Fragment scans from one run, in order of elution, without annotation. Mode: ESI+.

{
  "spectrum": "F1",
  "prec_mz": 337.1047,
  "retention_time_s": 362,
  "peak_mz": [133.0664, 139.1086, 163.0766, 171.0348, 175.1297, 176.0798, 179.1078, 181.1016, 193.1353, 202.1101, 227.0564, 230.8471, 235.1270, 251.1606, 276.9443, 285.0864, 289.1357, 291.2016, 294.1793, 304.1717, 309.1796, 319.1475, 319.1795, 320.0553, 320.6684, 335.1026, 335.2342, 337.1030],
  "int": [8.1, 13.0, 14.1, 13.0, 13.0, 15.1, 14.6, 13.0, 21.1, 11.9, 10.8, 11.9, 17.3, 21.6, 9.2, 17.3, 11.4, 16.8, 11.4, 13.0, 10.8, 8.1, 13.5, 9.2, 6.5, 9.2, 15.1, 100.0]
}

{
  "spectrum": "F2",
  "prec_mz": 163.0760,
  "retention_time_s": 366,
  "peak_mz": [91.0531, 105.0337, 106.0352, 163.0733],
  "int": [26.6, 18.5, 14.5, 100.0]
}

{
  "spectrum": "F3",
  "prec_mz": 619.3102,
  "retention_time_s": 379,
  "peak_mz": [114.0413, 171.1018, 173.1430, 176.1511, 199.1595, 205.0509, 223.1720, 245.9425, 254.9939, 259.2441, 308.2173, 319.2258, 322.2393, 324.2121, 325.2349, 407.2552, 450.7832, 484.3007, 499.3539, 500.3631, 505.3102, 511.1961, 539.3488, 539.4056, 540.4267, 607.8923, 617.3683, 619.3104],
  "int": [6.5, 7.0, 8.3, 6.5, 7.0, 8.3, 7.2, 7.2, 6.7, 7.2, 7.2, 7.0, 6.5, 7.0, 6.5, 7.0, 7.4, 8.3, 23.4, 8.3, 6.7, 7.4, 13.7, 7.0, 9.7, 7.6, 9.9, 100.0]
}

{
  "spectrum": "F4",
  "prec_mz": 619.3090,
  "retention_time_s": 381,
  "peak_mz": [108.0878, 118.0832, 160.1173, 170.9671, 199.1540, 209.1319, 235.1240, 265.0999, 301.2025, 321.2464, 338.1169, 365.2362, 367.2104, 398.2233, 412.1893, 441.2729, 443.2299, 443.3474, 493.3224, 499.3586, 509.3051, 514.7776, 540.4285, 612.3690, 615.0330, 617.3720, 617.4230, 619.3118],
  "int": [7.1, 6.5, 6.1, 10.2, 6.9, 10.4, 6.5, 6.7, 6.3, 5.9, 5.7, 7.3, 6.3, 5.7, 6.7, 6.1, 6.1, 7.5, 5.9, 12.0, 6.1, 6.5, 6.1, 6.9, 5.9, 10.2, 12.0, 100.0]
}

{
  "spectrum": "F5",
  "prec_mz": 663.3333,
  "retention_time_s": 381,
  "peak_mz": [97.0867, 113.0482, 119.0851, 133.0894, 139.0781, 155.0724, 173.1247, 209.0859, 215.1436, 221.1359, 227.1268, 244.1501, 250.1517, 254.1647, 267.1628, 277.1897, 299.2391, 309.1517, 318.1983, 321.2607, 338.2231, 351.1595, 369.2013, 475.2541, 543.3862, 544.3847, 661.3946, 663.3358],
  "int": [5.1, 6.4, 5.0, 6.9, 5.7, 5.5, 5.3, 5.9, 6.4, 5.0, 8.2, 6.6, 6.0, 6.7, 7.1, 6.4, 5.1, 6.6, 5.1, 5.3, 6.9, 5.7, 5.3, 5.5, 19.2, 14.0, 12.9, 100.0]
}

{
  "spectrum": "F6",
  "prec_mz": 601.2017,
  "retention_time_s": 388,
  "peak_mz": [99.0468, 147.0883, 169.0792, 175.0980, 213.1628, 219.1384, 226.1090, 231.1618, 233.0811, 251.1801, 287.1883, 323.2661, 343.2370, 379.2207, 381.0908, 391.2161, 391.3028, 409.1180, 411.2516, 421.3200, 422.3139, 477.2573, 479.1211, 479.1865, 553.8436, 569.6504, 598.3943, 601.2081],
  "int": [11.5, 14.4, 13.5, 13.0, 15.9, 14.4, 15.9, 12.0, 18.8, 12.5, 13.5, 13.9, 13.5, 12.0, 28.4, 12.5, 13.9, 13.0, 12.5, 12.5, 15.4, 14.9, 12.5, 13.9, 13.5, 13.5, 13.5, 100.0]
}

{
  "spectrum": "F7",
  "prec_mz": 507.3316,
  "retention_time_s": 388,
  "peak_mz": [89.0596, 134.9614, 144.1087, 170.1166, 194.1661, 217.1090, 246.1580, 249.1855, 284.2228, 287.1445, 291.2253, 294.1348, 298.6914, 333.2058, 341.2917, 352.2797, 375.3643, 383.6509, 391.2082, 413.2976, 421.2178, 429.3163, 465.2479, 469.1909, 493.3309, 505.2743, 505.3839, 507.3271],
  "int": [8.9, 6.7, 10.5, 8.0, 9.3, 6.7, 8.0, 8.0, 8.0, 8.6, 9.6, 8.3, 6.7, 8.9, 8.3, 8.9, 12.1, 10.5, 7.0, 8.3, 8.9, 6.7, 7.7, 9.3, 7.7, 7.7, 8.6, 100.0]
}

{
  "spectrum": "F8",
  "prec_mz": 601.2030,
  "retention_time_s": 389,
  "peak_mz": [89.0577, 101.0720, 113.0947, 138.1214, 164.0852, 206.0673, 231.1193, 233.0762, 245.1186, 247.2402, 260.1587, 273.1197, 293.2405, 307.1553, 321.2390, 336.6863, 337.1104, 337.1725, 345.1877, 381.0923, 383.3037, 395.2797, 429.4648, 455.1783, 479.1686, 508.3587, 599.4045, 601.2023],
  "int": [8.5, 11.5, 8.5, 8.8, 11.2, 9.3, 7.5, 20.5, 10.9, 8.0, 7.5, 9.3, 7.5, 8.5, 8.8, 8.8, 14.7, 7.7, 7.5, 22.9, 8.3, 7.7, 10.4, 8.0, 8.8, 8.5, 7.7, 100.0]
}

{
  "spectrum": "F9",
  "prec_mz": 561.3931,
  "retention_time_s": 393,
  "peak_mz": [89.0594, 113.0670, 123.1193, 133.0845, 137.0397, 167.1089, 174.9950, 177.0558, 183.1006, 191.1061, 201.1482, 231.1372, 239.1500, 245.1370, 267.0711, 297.1853, 339.2706, 343.1884, 345.2353, 363.2552, 387.7059, 442.1856, 550.8659, 551.8385, 556.5689, 558.3745, 559.3602, 561.3992],
  "int": [18.1, 21.5, 21.5, 18.8, 18.8, 19.5, 16.1, 18.8, 16.8, 20.8, 16.1, 18.8, 21.5, 32.2, 20.8, 17.4, 20.1, 21.5, 22.8, 19.5, 25.5, 18.1, 18.8, 17.4, 24.2, 19.5, 17.4, 100.0]
}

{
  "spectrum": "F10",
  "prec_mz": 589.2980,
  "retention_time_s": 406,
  "peak_mz": [105.0674, 213.1623, 239.0821, 249.1095, 250.2234, 263.1701, 279.2283, 289.2026, 311.2061, 311.2552, 318.1654, 343.2509, 351.0875, 387.3175, 421.2740, 469.3439, 470.2472, 485.3479, 509.3534, 509.4073, 551.2723, 552.3716, 571.3758, 586.3646, 586.8694, 587.2168, 587.3459, 589.2991],
  "int": [4.4, 4.9, 6.8, 5.0, 4.6, 4.2, 5.9, 5.5, 4.9, 4.4, 4.2, 4.1, 4.4, 4.4, 4.4, 27.3, 4.6, 4.2, 4.7, 5.3, 4.1, 4.2, 4.7, 6.8, 5.2, 4.4, 5.8, 100.0]
}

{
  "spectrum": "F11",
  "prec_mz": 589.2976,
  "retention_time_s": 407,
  "peak_mz": [121.0662, 159.0978, 183.0950, 239.0843, 261.1054, 265.1100, 279.1184, 304.1151, 307.1894, 324.1825, 327.2158, 350.2446, 417.2411, 431.3187, 432.2746, 451.2260, 469.3452, 470.3527, 471.2538, 496.8168, 509.4148, 510.3482, 510.4167, 521.3256, 559.3296, 573.3193, 587.3976, 589.2969],
  "int": [3.8, 4.0, 3.8, 3.8, 3.8, 3.8, 4.0, 4.5, 4.0, 4.3, 3.8, 4.0, 4.1, 4.0, 4.3, 5.0, 5.1, 4.8, 4.4, 3.8, 7.0, 5.7, 3.8, 4.5, 3.8, 4.0, 6.1, 100.0]
}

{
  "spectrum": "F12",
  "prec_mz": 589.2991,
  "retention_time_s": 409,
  "peak_mz": [93.0689, 109.0648, 148.1356, 149.0946, 163.1398, 177.0027, 177.1193, 191.1830, 227.1338, 227.1698, 233.0818, 251.1157, 269.1807, 295.1459, 297.2469, 301.2223, 315.2026, 317.1750, 330.2018, 403.3211, 410.6732, 466.2524, 485.3781, 493.2545, 509.3054, 509.4043, 542.3498, 589.2949],
  "int": [13.3, 10.0, 10.4, 11.6, 10.8, 12.5, 10.4, 9.5, 15.4, 13.3, 14.9, 11.6, 10.0, 10.8, 12.0, 12.5, 17.4, 14.5, 10.4, 11.6, 15.8, 15.8, 12.5, 15.4, 16.2, 28.6, 10.4, 100.0]
}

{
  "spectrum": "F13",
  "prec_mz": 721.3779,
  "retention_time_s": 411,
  "peak_mz": [95.0817, 125.1028, 133.0984, 177.1169, 188.0844, 219.1293, 243.0215, 265.2129, 268.9426, 277.2190, 331.1692, 353.1433, 360.2177, 408.7430, 511.3080, 601.4286, 602.4360, 603.4414, 619.2569, 620.4432, 621.4347, 622.4525, 687.3864, 719.4401, 719.4758, 719.6154, 719.8292, 721.3787],
  "int": [3.2, 4.5, 3.8, 5.0, 4.4, 3.7, 3.6, 3.7, 4.5, 3.6, 4.1, 3.3, 4.1, 3.7, 3.5, 26.7, 11.8, 5.7, 3.8, 7.7, 3.9, 3.3, 3.5, 3.6, 6.1, 3.6, 3.5, 100.0]
}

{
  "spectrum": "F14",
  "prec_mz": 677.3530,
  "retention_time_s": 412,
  "peak_mz": [89.0575, 101.0926, 109.0982, 156.0930, 165.1236, 177.1148, 188.0761, 191.1832, 199.1451, 227.1310, 275.2033, 309.1170, 315.2914, 351.2259, 439.2675, 443.2751, 467.3156, 497.3591, 557.4022, 558.4067, 597.4449, 606.6448, 619.4401, 633.0300, 658.3714, 675.3810, 675.4712, 677.3508],
  "int": [8.5, 12.2, 22.1, 11.6, 8.8, 9.2, 12.2, 8.5, 9.5, 9.2, 10.5, 9.2, 11.6, 9.2, 11.6, 11.6, 9.9, 11.9, 31.0, 14.3, 9.2, 11.2, 10.2, 10.9, 10.2, 9.5, 9.5, 100.0]
}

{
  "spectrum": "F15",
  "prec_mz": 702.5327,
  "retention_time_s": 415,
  "peak_mz": [89.0625, 111.1191, 115.0751, 133.0828, 167.1092, 177.1125, 183.2149, 184.0707, 196.0968, 229.1588, 249.1071, 271.1127, 273.0804, 363.2446, 377.3077, 377.3386, 433.2205, 454.3590, 496.2104, 516.3421, 537.3541, 543.3211, 623.4277, 654.3879, 685.5145, 686.5028, 700.4656, 702.5344],
  "int": [11.6, 26.3, 15.1, 14.7, 14.7, 12.4, 10.8, 23.9, 11.6, 14.3, 13.1, 10.8, 12.0, 11.2, 15.1, 13.9, 11.6, 13.1, 12.7, 11.6, 11.6, 10.8, 10.8, 10.8, 21.1, 18.7, 12.0, 100.0]
}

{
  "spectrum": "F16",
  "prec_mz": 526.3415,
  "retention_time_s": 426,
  "peak_mz": [89.0600, 95.0856, 131.0729, 133.0845, 134.0928, 154.0794, 155.1828, 177.1086, 209.1086, 273.1821, 276.1540, 283.1676, 289.1624, 331.1693, 362.2163, 386.2685, 388.7422, 443.1958, 447.2600, 464.2644, 485.1971, 515.3489, 515.8665, 523.2648, 523.6004, 523.6089, 524.3685, 526.3420],
  "int": [15.7, 16.2, 15.2, 15.7, 14.7, 15.2, 15.2, 16.7, 18.8, 15.2, 15.7, 15.2, 16.7, 15.2, 19.3, 14.2, 14.7, 15.2, 31.0, 16.7, 15.7, 17.8, 26.4, 14.7, 17.3, 28.4, 15.2, 100.0]
}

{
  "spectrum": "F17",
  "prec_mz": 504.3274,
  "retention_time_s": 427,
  "peak_mz": [89.0407, 107.0714, 114.1391, 127.1537, 133.0884, 134.0882, 166.0911, 175.1032, 177.1081, 189.0881, 194.1632, 211.0946, 221.2008, 233.0761, 265.1708, 308.2380, 333.1931, 350.2304, 377.2136, 395.7349, 457.3007, 458.1827, 493.3329, 494.3440, 501.8196, 501.8568, 502.3860, 504.3299],
  "int": [14.6, 19.5, 21.9, 21.9, 35.4, 21.3, 18.3, 19.5, 15.2, 17.1, 15.2, 18.3, 18.9, 19.5, 23.8, 18.3, 21.3, 19.5, 17.1, 29.3, 17.7, 15.2, 34.2, 17.7, 17.1, 23.8, 28.7, 100.0]
}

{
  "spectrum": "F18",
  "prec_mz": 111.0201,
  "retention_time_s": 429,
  "peak_mz": [91.0530, 91.9274, 99.0049, 100.0101, 100.9604, 101.0124],
  "int": [56.2, 22.9, 77.1, 100.0, 35.4, 89.6]
}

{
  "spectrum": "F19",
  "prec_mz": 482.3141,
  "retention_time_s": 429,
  "peak_mz": [87.0430, 89.0617, 99.1219, 133.0857, 177.0079, 177.1166, 233.0706, 245.1242, 265.1735, 267.1586, 281.1516, 286.2770, 303.1399, 323.0360, 330.2270, 333.1902, 373.7141, 401.2319, 441.1638, 455.3173, 458.2924, 459.3674, 464.3320, 471.3233, 471.7882, 471.8231, 480.3341, 482.3131],
  "int": [20.5, 20.5, 23.9, 39.1, 19.9, 35.8, 23.2, 17.9, 20.5, 21.2, 19.2, 21.9, 19.2, 27.2, 21.2, 21.2, 19.9, 22.5, 23.9, 17.9, 17.9, 17.9, 19.9, 25.8, 21.2, 39.1, 17.9, 100.0]
}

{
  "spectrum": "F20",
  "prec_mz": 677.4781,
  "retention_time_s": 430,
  "peak_mz": [158.0571, 171.0993, 181.1197, 189.1206, 217.0907, 217.1993, 235.1293, 275.1996, 310.1212, 313.2080, 341.8280, 349.1980, 364.2536, 367.2090, 373.2248, 394.7126, 417.2287, 437.3531, 442.9307, 456.3420, 489.1407, 500.9355, 510.2539, 527.3128, 579.2089, 667.6310, 675.4355, 677.4814],
  "int": [7.7, 8.9, 8.0, 6.3, 6.6, 7.2, 7.5, 6.6, 6.9, 7.2, 6.6, 7.5, 11.2, 8.9, 6.6, 8.9, 6.9, 6.3, 6.9, 7.7, 6.6, 8.0, 8.6, 8.0, 9.2, 9.7, 7.5, 100.0]
}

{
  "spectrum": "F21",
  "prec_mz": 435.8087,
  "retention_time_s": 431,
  "peak_mz": [89.0587, 90.0846, 133.0637, 133.0863, 134.0856, 135.0420, 151.1098, 177.1089, 188.0977, 223.0940, 265.1573, 276.1552, 293.1579, 329.1771, 333.1648, 369.1579, 369.2841, 375.2003, 397.2330, 399.3195, 405.2790, 413.2829, 419.2448, 421.2396, 427.2855, 427.5261, 427.7971, 429.2903],
  "int": [33.3, 34.7, 34.7, 100.0, 32.0, 37.3, 38.7, 97.3, 50.7, 36.0, 44.0, 52.0, 40.0, 46.7, 38.7, 38.7, 48.0, 36.0, 36.0, 33.3, 36.0, 41.3, 32.0, 32.0, 66.6, 38.7, 46.7, 33.3]
}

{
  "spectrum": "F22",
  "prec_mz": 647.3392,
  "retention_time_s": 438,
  "peak_mz": [117.0895, 118.9697, 177.1088, 188.1143, 221.1413, 239.0873, 265.1060, 266.1995, 285.2404, 287.1506, 331.1725, 355.2005, 430.2319, 439.3173, 452.3607, 527.3362, 527.3910, 528.3904, 529.3906, 560.2723, 567.4317, 567.4744, 568.4616, 569.4401, 590.4353, 609.8467, 638.2261, 647.3394],
  "int": [5.9, 4.1, 4.6, 3.7, 4.4, 7.7, 3.6, 4.0, 3.9, 3.6, 3.9, 3.9, 3.6, 5.1, 3.7, 4.4, 14.7, 9.9, 6.7, 4.1, 3.9, 4.1, 5.7, 4.1, 3.6, 3.9, 3.6, 100.0]
}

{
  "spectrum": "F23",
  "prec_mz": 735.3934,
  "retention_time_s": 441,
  "peak_mz": [184.0724, 237.1346, 243.1430, 274.9265, 275.1114, 307.0648, 329.2048, 338.2122, 346.7586, 379.2849, 380.2894, 415.1907, 431.2705, 449.1824, 477.1401, 519.9869, 549.3071, 555.3869, 571.4061, 572.4157, 615.4432, 618.4455, 633.4359, 634.4618, 635.4682, 655.5041, 732.5256, 735.3946],
  "int": [4.6, 4.9, 4.0, 3.9, 4.9, 4.3, 4.6, 3.9, 4.1, 27.6, 7.6, 4.0, 4.4, 3.9, 4.3, 4.4, 3.9, 3.9, 7.1, 4.0, 12.1, 3.9, 4.1, 4.3, 6.4, 12.4, 5.0, 100.0]
}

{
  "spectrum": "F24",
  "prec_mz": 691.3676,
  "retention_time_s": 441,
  "peak_mz": [99.1183, 111.1191, 175.1456, 185.8844, 243.1150, 259.0840, 263.2323, 275.0222, 332.1345, 337.1090, 337.1692, 349.1956, 371.2705, 373.2455, 392.1938, 415.2574, 428.2279, 443.1629, 521.3865, 555.2743, 571.4090, 571.4775, 572.3538, 572.4305, 589.4426, 591.4193, 655.5042, 691.3662],
  "int": [4.7, 4.9, 6.3, 7.6, 4.9, 6.1, 6.8, 5.3, 4.7, 6.3, 5.1, 5.7, 5.7, 4.9, 5.9, 6.3, 6.1, 6.6, 4.9, 4.9, 14.2, 5.5, 5.1, 8.2, 8.0, 5.3, 5.9, 100.0]
}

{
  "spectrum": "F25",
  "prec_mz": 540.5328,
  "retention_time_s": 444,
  "peak_mz": [89.0577, 103.0686, 117.0877, 118.0918, 133.0848, 149.0901, 175.0981, 177.0085, 190.0123, 210.1035, 225.2295, 272.2561, 273.2613, 280.2989, 282.2689, 284.3000, 300.2780, 310.3186, 311.2560, 314.2955, 332.1416, 428.9121, 439.2474, 495.3634, 523.4164, 538.3008, 538.3331, 540.5378],
  "int": [22.9, 28.2, 37.4, 21.4, 19.8, 18.3, 20.6, 22.1, 22.9, 19.1, 17.6, 19.1, 23.7, 21.4, 16.8, 25.2, 22.9, 18.3, 27.5, 26.7, 22.1, 22.1, 19.1, 29.0, 22.1, 26.0, 19.8, 100.0]
}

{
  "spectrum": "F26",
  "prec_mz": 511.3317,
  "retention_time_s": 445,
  "peak_mz": [85.1041, 111.1169, 117.0918, 133.0785, 158.1575, 161.1165, 181.0263, 210.1013, 211.2450, 232.1224, 260.2163, 283.1860, 283.2598, 284.2662, 297.1031, 299.2889, 311.2487, 333.1960, 359.7644, 372.2375, 395.2438, 395.7190, 456.8068, 486.5861, 500.8430, 504.2403, 508.8660, 511.3347],
  "int": [15.7, 11.6, 10.1, 24.7, 9.7, 12.0, 10.1, 11.6, 17.6, 13.1, 13.5, 12.0, 9.7, 12.0, 10.9, 18.0, 10.1, 16.5, 10.9, 10.9, 12.7, 10.5, 9.7, 12.4, 18.7, 10.5, 12.4, 100.0]
}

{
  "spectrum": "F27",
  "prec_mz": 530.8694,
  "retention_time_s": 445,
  "peak_mz": [91.0760, 113.1328, 133.0869, 141.1499, 155.0995, 157.0525, 174.0296, 177.1063, 188.1008, 221.0320, 343.3363, 380.2256, 382.2787, 406.7507, 413.2932, 417.2418, 449.3927, 473.1804, 501.0881, 510.7769, 519.5502, 522.3638, 522.8373, 522.8692, 523.3702, 525.3357, 529.2701, 530.8677],
  "int": [51.0, 63.3, 83.7, 67.3, 65.3, 55.1, 55.1, 46.9, 83.7, 57.1, 55.1, 51.0, 69.4, 73.5, 53.1, 63.3, 65.3, 49.0, 63.3, 57.1, 57.1, 100.0, 53.1, 65.3, 63.3, 46.9, 75.5, 79.6]
}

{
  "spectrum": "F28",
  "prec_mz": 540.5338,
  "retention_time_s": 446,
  "peak_mz": [107.0837, 207.0575, 211.1003, 211.2421, 240.2663, 250.9110, 253.1398, 254.2447, 261.1777, 268.2638, 268.2997, 282.2740, 284.3031, 286.2776, 300.2910, 301.2884, 311.2065, 312.3267, 321.1317, 325.2812, 417.0019, 418.8461, 425.3063, 451.2184, 458.3574, 476.5349, 525.3585, 540.5374],
  "int": [25.0, 29.5, 30.3, 25.9, 18.8, 30.3, 20.5, 24.1, 20.5, 22.3, 27.7, 26.8, 41.1, 23.2, 45.5, 29.5, 33.0, 23.2, 21.4, 17.9, 19.6, 18.8, 24.1, 18.8, 25.9, 33.9, 19.6, 100.0]
}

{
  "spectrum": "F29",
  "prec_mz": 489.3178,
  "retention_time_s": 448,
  "peak_mz": [85.0993, 89.0597, 133.0843, 134.0924, 179.1178, 195.1240, 195.1546, 201.0716, 211.2416, 221.1369, 225.2167, 246.0665, 249.0275, 284.1882, 302.8278, 333.0992, 349.1681, 375.1894, 390.2857, 420.2155, 427.3035, 442.3481, 450.1814, 469.3575, 478.3351, 484.0841, 486.8397, 489.3210],
  "int": [13.5, 18.4, 16.4, 10.6, 10.1, 12.1, 15.5, 14.0, 13.0, 13.5, 15.0, 8.2, 10.1, 11.1, 13.5, 10.6, 9.7, 12.6, 8.7, 8.2, 10.1, 15.0, 11.6, 9.2, 12.1, 9.7, 9.7, 100.0]
}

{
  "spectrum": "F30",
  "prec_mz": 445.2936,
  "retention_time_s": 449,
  "peak_mz": [89.0650, 133.0867, 166.0908, 171.0629, 177.1150, 188.1005, 221.1419, 232.1322, 251.1567, 265.1736, 266.1701, 271.2036, 299.2829, 315.7332, 329.1963, 338.9806, 345.9977, 359.2691, 372.2292, 378.2161, 379.3711, 405.3553, 411.3514, 419.2286, 434.2851, 437.2367, 443.2537, 445.2952],
  "int": [12.2, 11.7, 15.8, 17.3, 17.3, 14.3, 15.8, 22.4, 13.8, 15.3, 13.3, 20.4, 13.3, 14.8, 15.8, 17.3, 15.8, 19.9, 12.2, 15.8, 11.7, 12.8, 12.2, 13.8, 18.9, 14.8, 14.3, 100.0]
}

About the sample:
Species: Homo sapiens
Mass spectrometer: maXis
Sample: material: skin swab, upper back; clinical group: healthy; time: Week 9; method: reverse phase C18, positive ESI, Maxis Impact II
Dataset: Lululemon clothes study
